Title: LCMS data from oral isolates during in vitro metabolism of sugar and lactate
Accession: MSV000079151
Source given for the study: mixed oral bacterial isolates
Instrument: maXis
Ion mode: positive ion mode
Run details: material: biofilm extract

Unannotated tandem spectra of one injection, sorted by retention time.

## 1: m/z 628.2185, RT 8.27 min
strong (>30%): 503.166 628.212 616.178
medium (5-30%): 384.217 599.551 504.168 343.219 618.736 283.107 433.153 526.192 185.085 282.077 359.223 355.975 611.598 201.018 293.106 384.955 599.594 217.027 458.560 486.490 552.919 450.164 534.013 101.060 625.079 182.982 265.128 416.989 453.019 443.153 527.654 278.987 109.023

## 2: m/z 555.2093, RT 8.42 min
strong (>30%): 555.204
medium (5-30%): 248.928 286.119 383.126 254.076 486.978 381.670 476.182 427.125 235.039 448.549 305.145 530.822 549.706 236.059 183.057 448.671 257.000 466.198 469.988 454.953 497.074 284.958 441.291 384.943 251.037 414.875 459.131 257.095 394.909 488.173 292.874 233.908 330.888 428.067 487.588

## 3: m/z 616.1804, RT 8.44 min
strong (>30%): 616.176 557.163
medium (5-30%): 558.165 614.178 498.152 559.166 555.170
weak (<5%): 556.170 499.151 543.153 337.102 496.150 313.053 483.108 558.027 557.391 139.130 497.136 250.936 401.992 329.211 455.989 471.114 475.839 251.156 295.065 334.195 571.176 602.024 236.059 484.123 548.235 497.167 561.412 589.337 177.025

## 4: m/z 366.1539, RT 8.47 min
strong (>30%): 366.151
medium (5-30%): 191.977 315.105 351.285 191.908 261.176 272.897 330.925 174.900 276.956 327.210 235.081 116.053 299.891 208.907 210.010 252.821 287.156 310.940 305.114 298.063 270.997 298.937 323.116 317.161 344.127 207.107 207.035 171.112 129.070 307.221 312.824 319.199 271.935 341.238 348.289

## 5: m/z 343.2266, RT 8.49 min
strong (>30%): 343.222
medium (5-30%): 341.211 341.257 234.944 240.254 299.233 164.074 326.292 125.096 277.954 332.099 192.946 303.160 211.012 247.117 194.036 280.908 341.124 226.936 180.057 208.085
weak (<5%): 166.982 300.170 241.960 305.107 338.926 241.923

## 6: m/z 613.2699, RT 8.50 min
strong (>30%): 557.162
medium (5-30%): 558.169 581.248 498.152 555.167 572.148 374.080 325.854 343.223 528.152 221.915 253.097 297.188 478.094 544.130 557.290 330.943 401.849 558.228 544.193 294.122 585.131 601.145 493.185 571.154 596.305
weak (<5%): 287.032 321.118 477.920 496.141 543.151 553.443 572.348 523.989 554.133 497.147

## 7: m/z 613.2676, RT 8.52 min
strong (>30%): 557.161
medium (5-30%): 558.166 555.167 543.154 556.172 496.155 292.833 273.315 296.122 340.228
weak (<5%): 592.282 135.001 501.512 582.136 515.012 528.120 558.083 266.079 513.090 557.536 445.729 499.146 544.146 558.247 595.250 497.171 338.106 322.093 555.819 571.168 498.147 540.143 611.150 276.092 283.107 307.255

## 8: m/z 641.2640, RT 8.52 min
strong (>30%): 641.263 597.223 494.197 476.182 506.202 171.078 335.207 606.157 328.081 343.109 584.005 477.120 577.631 549.885 595.760 510.029 581.235 606.490 210.939 558.106 388.128 444.180 356.159 432.170 458.155 570.687 639.390 268.108 331.294 451.204 541.781 639.189 343.220 428.149 561.865 250.176

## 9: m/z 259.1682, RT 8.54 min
strong (>30%): 259.166 172.110
medium (5-30%): 212.918 172.066 200.042 165.064 128.986 194.092 216.145 235.158 160.961 204.088 143.085 257.248 145.008 199.008 188.024 242.118 235.897 241.032 219.010 188.909 160.984 134.034

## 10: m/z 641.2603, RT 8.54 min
strong (>30%): 641.261 581.200 476.178 341.209 494.199 437.973 563.834 343.121 95.975 298.837 545.935 135.004 349.110 501.195 504.212 319.871 582.237 281.125 617.271 526.927 414.915 477.174 639.231 226.133 388.144 490.193 639.717 323.978 401.147 236.037 344.172 437.153 446.191 255.098 301.935 358.160

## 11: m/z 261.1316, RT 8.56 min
strong (>30%): 261.130
medium (5-30%): 259.167 172.116 130.028 199.106 116.049 212.144 212.097 194.972 216.060 129.056 256.002 134.101 164.926 259.284 245.193 173.117 259.090 259.132
weak (<5%): 203.139 199.941

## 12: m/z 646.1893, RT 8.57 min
strong (>30%): 644.009
medium (5-30%): 646.188 133.066 242.948 364.253 603.202 445.851 632.176 274.276 581.228 428.191 522.246 601.248 313.049 499.152 631.170 643.273 402.963 448.225 503.202 304.857 357.181 463.898 540.587 602.014 118.991 341.132 449.223 489.995 521.218 522.204 336.885 643.242 439.044 549.886 566.180

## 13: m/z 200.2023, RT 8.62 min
strong (>30%): 200.200 186.090
medium (5-30%): 177.084 160.989 168.079 163.094 188.089 130.053 160.078 156.081 159.070 181.081 149.059 158.969 146.975 134.101 157.061 189.089 116.899 185.044 96.935 148.970 165.080 168.152 173.020 181.993 163.115 148.060 190.057 187.002 193.909 101.948 128.943 165.966 188.023

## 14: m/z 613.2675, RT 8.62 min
strong (>30%): 557.164
medium (5-30%): 558.171 581.239 498.149 412.131 448.068 529.323 564.174 570.165 531.147 560.097 455.080 369.246 557.430 570.607 555.177 543.146 257.795 456.835 442.926 556.979
weak (<5%): 189.092 346.153 600.062 135.006 347.892 608.113 329.102 498.526 551.174 185.988 409.042 339.150 556.720 172.119 537.431

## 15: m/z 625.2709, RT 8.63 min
strong (>30%): 622.029 623.031
medium (5-30%): 540.008 475.993 477.991 455.990 351.959 415.974 331.957 292.928
weak (<5%): 391.979 413.979 349.959 333.945 243.935 352.942 558.012 288.927 168.004 247.932 395.960 478.988 541.016 393.971 212.918 267.940 289.942 310.956 227.926 371.970 392.989 394.978 206.967 476.998 268.924 503.175

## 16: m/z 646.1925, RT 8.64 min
strong (>30%): 644.009
medium (5-30%): 614.269 314.950 139.041 646.184 467.213 247.997 510.960 385.943 582.243 122.061 327.232 632.167 506.171 587.179 606.211 257.264 643.933 448.222 455.297 300.080 314.138 361.107 528.147 551.936
weak (<5%): 470.691 581.234 553.251 578.061 402.200 441.044 545.150 339.186 488.930 172.116 465.554

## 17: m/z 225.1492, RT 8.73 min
strong (>30%): 225.148
medium (5-30%): 140.049 183.988 128.043 91.053 140.998 125.023 186.955 112.053 137.100 160.986 131.083 176.972 115.052 203.015 169.088 125.056 114.960 157.101 101.950 152.990 163.934 161.090 197.151 134.902 127.072 128.909 186.923 109.098
weak (<5%): 206.154 118.937 201.919

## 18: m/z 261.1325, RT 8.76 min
strong (>30%): 261.130
medium (5-30%): 236.953 142.990 201.074 171.110 223.948 247.164 203.144 197.951 252.948 160.981 252.056 189.078 259.065 110.969 145.104 192.106 259.161 214.985 233.190 174.968
weak (<5%): 222.185

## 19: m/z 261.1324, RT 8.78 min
strong (>30%): 261.129
medium (5-30%): 215.006 259.180 243.203 175.123 194.968 175.076 110.104 133.103 219.954 157.908 259.280
weak (<5%): 134.992 243.175

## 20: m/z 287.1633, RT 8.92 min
strong (>30%): 285.272 125.128 168.075 193.167 265.959 201.077 198.099 269.231 130.965 233.086 163.028 177.166 104.063 206.086 157.973 242.921 244.104 229.118 137.098 208.073 216.927 269.178 237.109 256.002 149.128 187.149 197.126 216.980 171.078 220.938 245.081 220.004 125.982 145.109 97.990 285.217

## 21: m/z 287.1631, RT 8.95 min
strong (>30%): 287.161
medium (5-30%): 121.109 179.139 206.904 285.130 225.974 131.001 193.103 183.122 171.087 249.085 184.174 221.897 141.047 185.137 143.085 155.087 142.075 133.100 269.227 107.087 135.006 165.070 175.891 269.200 218.089 285.100 210.134 244.960 220.962 218.934 103.076
weak (<5%): 285.277 255.911 259.007 231.207

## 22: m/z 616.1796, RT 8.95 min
strong (>30%): 616.173 557.162
medium (5-30%): 559.165 126.054 313.067 99.005 294.101 282.050 497.890 522.264 337.272 555.261 492.156 558.173 127.045 199.022 478.182 586.225 144.020 204.085 294.945 497.162 499.152 532.653 543.622 614.234 556.171 568.194 232.844 355.986 324.101 343.214 394.850 583.539 614.274 175.005

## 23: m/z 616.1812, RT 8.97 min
strong (>30%): 616.178 557.163 558.169
medium (5-30%): 614.186 285.849 498.142 189.040 351.125 281.055 144.013 376.795 186.042 359.136 125.991 327.195 596.164 216.944 344.899 433.209 287.939 419.142 424.091 556.148 295.171 355.858 375.186 310.144 410.161 594.828 244.116 290.122 422.862 517.481 281.125 470.130 204.085

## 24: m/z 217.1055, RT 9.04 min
strong (>30%): 217.105
medium (5-30%): 141.071 215.263 146.922 123.044 202.969 134.096 150.011 122.019 215.184 150.104 189.169

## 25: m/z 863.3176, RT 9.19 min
strong (>30%): 622.026 242.284 623.034
medium (5-30%): 243.287 477.986 324.680 248.919 498.042 345.110 532.759 723.567 540.001 377.951 386.080 636.942 257.121 331.946 620.321 781.119 443.845 558.015 805.943 820.118 243.082 742.739 374.146 446.915 725.930 741.921 854.671 666.458 863.327
weak (<5%): 598.202 776.493 621.893 494.176

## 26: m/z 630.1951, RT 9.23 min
strong (>30%): 630.192
medium (5-30%): 571.170 628.191 555.177 408.897 345.994 149.137 283.080 225.968 567.312 301.685 573.193 589.071 165.034 606.765 624.745 373.145 112.045 351.304 557.162 438.090 450.409 562.643 208.910 535.445 572.183 577.507 357.147 498.149 569.182 107.966 169.093 468.112 495.243 560.149 497.162

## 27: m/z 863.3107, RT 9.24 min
strong (>30%): 622.030 242.285
medium (5-30%): 449.692 540.032 611.042 622.345 644.014 558.050 463.542 343.230 807.395 517.110 136.923 243.293 624.025 687.173 707.103 304.190 548.090 601.135 244.294 330.943 594.246 718.723 851.776 623.239 623.025 634.724 515.251 773.794 599.151 634.443 580.744 800.269 539.985 648.567

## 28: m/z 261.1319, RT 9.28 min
strong (>30%): 261.129
medium (5-30%): 118.922 169.919 210.963 259.288 136.934 121.026 258.143 218.972 239.059 220.166 220.950 102.929 189.169 244.126 123.079 162.982 240.887 154.943 207.147 151.032 222.188 188.933 209.131 143.083
weak (<5%): 223.879

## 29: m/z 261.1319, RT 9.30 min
strong (>30%): 261.131
medium (5-30%): 151.031 136.931 207.091 115.028 123.039 222.182 118.919 157.948 229.136 244.216 147.108 216.131 134.921 204.190 154.938 158.922 207.127 194.938 203.145 231.246 250.088 136.023
weak (<5%): 133.066 164.041 205.929 152.031 223.888 208.102 259.087

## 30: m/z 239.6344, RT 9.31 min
strong (>30%): 165.036 174.926 206.034 224.019 125.101 159.937 154.943 172.950 211.041 213.029 182.901 181.017 222.043 174.945 224.195 164.962

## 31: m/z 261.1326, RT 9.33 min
strong (>30%): 261.131
medium (5-30%): 207.092 151.034 124.022 222.182 158.937 164.047 135.011 222.099 259.087 115.959 172.113 119.957 259.280 133.006 208.094 232.095 181.966 163.028 118.929 177.126 140.002 150.021 218.163 217.188 208.881
weak (<5%): 238.948 138.961 203.142

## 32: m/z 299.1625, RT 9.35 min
strong (>30%): 299.162
medium (5-30%): 239.234 194.950 121.093 147.081 258.281 297.199 229.935 255.235 185.099 266.176 189.133 207.116 208.088 238.223 163.142 261.122 285.137 139.111 165.981 256.895 148.938 267.998 276.148 242.285 150.995 196.177 261.145 158.928 275.253 245.116
weak (<5%): 245.187 257.244 286.102 123.117 202.952

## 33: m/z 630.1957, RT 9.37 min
strong (>30%): 630.190
medium (5-30%): 571.181 572.183 498.148 499.155 613.051 536.684 332.883 497.150 270.977 383.142 550.642 212.124 559.168 557.161 509.598 492.916 396.937 546.154 563.985 558.050 573.156 614.378 558.166 355.221 357.016 365.130 514.182 490.859 615.957 299.205 628.184 568.199 391.835 401.845 557.925

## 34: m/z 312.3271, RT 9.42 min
strong (>30%): 312.326
medium (5-30%): 240.266 240.137 300.231 245.066 280.188 303.111 225.099 242.905 272.256 279.109 91.051 219.019 183.074 210.986 155.037 212.956 292.847 310.133 223.028 158.952 291.238 189.169 257.000 260.865 248.894 295.318 289.261 263.146 200.922

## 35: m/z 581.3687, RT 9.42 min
strong (>30%): 581.366
medium (5-30%): 309.182 294.239 131.003 361.141 514.091 411.937 402.899 202.086 238.914 188.092 219.992 397.294 259.113 510.982 275.220 515.220 112.051 199.094 367.248 139.069 237.017 312.316 305.876 310.221 337.170 236.022 307.165 455.148 543.274 322.922 578.890 530.505 313.215 488.138 510.452

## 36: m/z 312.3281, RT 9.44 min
strong (>30%): 312.324
medium (5-30%): 291.145 261.164 240.146 133.068 142.049 218.039 292.098 211.078 248.025 292.231 155.104 254.968 310.126 310.344 172.106 188.914 142.973 216.942 294.313 310.042 248.928 269.185 291.228 137.130 309.853 229.069

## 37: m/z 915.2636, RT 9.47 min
strong (>30%): 294.239 644.005
medium (5-30%): 295.247 320.114 296.250 427.117 372.938 497.811 158.960 789.899 244.023 645.019 418.951 533.843 687.147 394.953 470.531 577.034 895.639 184.117 631.194 643.923 892.973 351.987 702.154 711.466 450.959 615.142 430.021 554.193 720.679 294.884 834.958 652.872 726.203 168.920

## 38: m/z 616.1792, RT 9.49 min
strong (>30%): 616.178 557.167
medium (5-30%): 558.164 555.156 343.219 360.892 547.136 204.099 144.072 522.105 588.072 311.195 556.171 614.175 345.235 348.843 429.914 303.846 571.948 146.098 344.230 614.085 572.420 133.081 201.162 300.287 540.282 557.547 510.951 593.373 550.890 289.942 413.113 595.989 498.146 478.926

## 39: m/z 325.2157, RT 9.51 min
strong (>30%): 325.213
medium (5-30%): 285.277 198.946 277.090 164.015 205.024 240.180 278.213 222.040 265.109 244.919 323.196 186.925 321.211 192.959 234.048 182.909 286.890 307.256 305.257 148.080

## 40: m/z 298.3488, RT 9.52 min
strong (>30%): 281.189 158.190 186.226 109.102 201.108 97.996 161.097 233.908 236.105 156.169 149.132 225.042 241.112 262.036 253.185 105.068 277.937 248.241 218.872 191.186 239.930 147.081 197.130 211.116 273.239 159.030 285.974 283.206 136.937 265.174 172.205 156.090 194.111 250.938 254.165 265.135
